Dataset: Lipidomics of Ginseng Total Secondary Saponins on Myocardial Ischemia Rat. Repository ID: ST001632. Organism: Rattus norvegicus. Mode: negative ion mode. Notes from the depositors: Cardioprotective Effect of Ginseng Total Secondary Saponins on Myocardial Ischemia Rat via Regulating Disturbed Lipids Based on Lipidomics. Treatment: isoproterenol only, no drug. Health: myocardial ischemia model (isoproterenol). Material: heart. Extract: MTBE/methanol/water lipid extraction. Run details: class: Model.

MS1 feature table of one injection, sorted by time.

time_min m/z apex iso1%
13.65 860.829 3.7e3 -
13.65 677.496 3.4e3 -
13.65 860.540 3.2e3 37
13.65 859.384 3.1e3 106
13.65 859.914 2.9e3 72
13.65 859.402 2.7e3 126
13.65 859.922 2.7e3 -
13.65 860.856 2.5e3 65
13.65 859.941 2.5e3 -
13.65 860.003 2.3e3 76
13.65 860.847 2.3e3 70
13.65 860.867 2.3e3 -
13.65 859.357 2.2e3 152
13.65 966.661 2.0e3 -
13.65 859.393 2.0e3 164
13.65 859.237 2.0e3 84
13.65 859.108 2.0e3 164
13.65 859.421 1.9e3 130
13.65 928.654 1.8e3 -
13.65 859.340 1.8e3 -
13.65 860.276 1.8e3 159
13.65 858.958 1.5e3 -
13.65 859.182 1.4e3 -
13.65 860.306 1.1e3 -
13.65 858.985 1.0e3 187
13.67 850.632 1.4e4 63
13.67 620.599 1.2e4 49
13.67 918.619 3.3e3 -
13.67 1079.628 3.2e3 -
13.67 860.894 2.1e3 -
13.67 860.023 2.1e3 134
13.68 734.591 1.3e4 51
13.68 656.575 1.0e4 50
13.68 736.646 9.9e3 36
13.68 927.601 1.1e3 -
13.68 927.563 1.1e3 -
13.70 718.635 1.4e4 52
13.70 1063.653 1.0e4 -
13.70 1007.732 6.7e3 60
13.70 924.676 5.8e3 69
13.70 810.683 4.1e3 -
13.70 927.650 3.2e3 -
13.70 698.630 2.9e3 -
13.70 885.549 1.8e3 -
13.70 693.777 9.9e2 -
13.72 1032.757 1.1e4 42
13.72 684.588 9.3e3 58
13.72 718.616 7.2e3 55
13.72 700.605 5.8e3 -
13.72 1033.746 3.3e3 -
13.72 705.597 2.6e3 -
13.72 744.555 2.6e3 -
13.74 771.638 1.4e4 46
13.74 826.633 1.1e4 49
13.74 894.621 3.3e3 -
13.74 940.796 2.5e3 -
13.74 1063.487 1.4e3 -
13.74 741.525 1.4e3 -
13.75 746.610 2.6e3 -
13.75 1186.699 1.3e3 -
13.77 741.496 1.1e4 -
13.77 668.619 9.3e3 50
13.79 694.635 1.4e4 45
13.79 828.554 1.1e4 -
13.79 929.697 2.9e3 -
13.79 856.598 2.3e3 -
13.79 864.649 1.1e3 -
13.81 1009.682 9.5e3 47
13.81 939.642 5.9e3 -
13.81 436.853 5.0e3 -
13.81 828.568 3.5e3 -
13.81 734.649 1.4e3 -
13.81 747.518 1.2e3 -
13.83 831.596 6.8e3 27
13.83 712.646 6.4e3 60
13.83 863.677 4.8e3 58
13.83 931.665 3.2e3 -
13.83 739.589 2.8e3 -
13.83 957.669 2.7e3 -
13.83 738.662 2.0e3 -
13.83 747.566 2.0e3 -
13.85 634.615 1.1e4 49
13.85 873.684 5.8e3 -
13.85 870.705 4.6e3 -
13.85 745.646 3.8e3 -
13.85 1077.670 3.0e3 -
13.85 736.480 2.5e3 -
13.85 790.581 1.4e3 -
13.85 873.746 1.3e3 -
13.86 716.474 7.2e3 -
13.86 763.604 7.0e3 66
13.86 713.573 5.8e3 48
13.86 710.630 5.6e3 -
13.86 814.634 4.3e3 74
13.86 723.625 4.2e3 45
13.86 696.606 4.2e3 -
13.86 1028.771 3.5e3 -
13.86 724.646 3.3e3 -
13.86 688.605 2.9e3 -
13.86 707.620 2.5e3 -
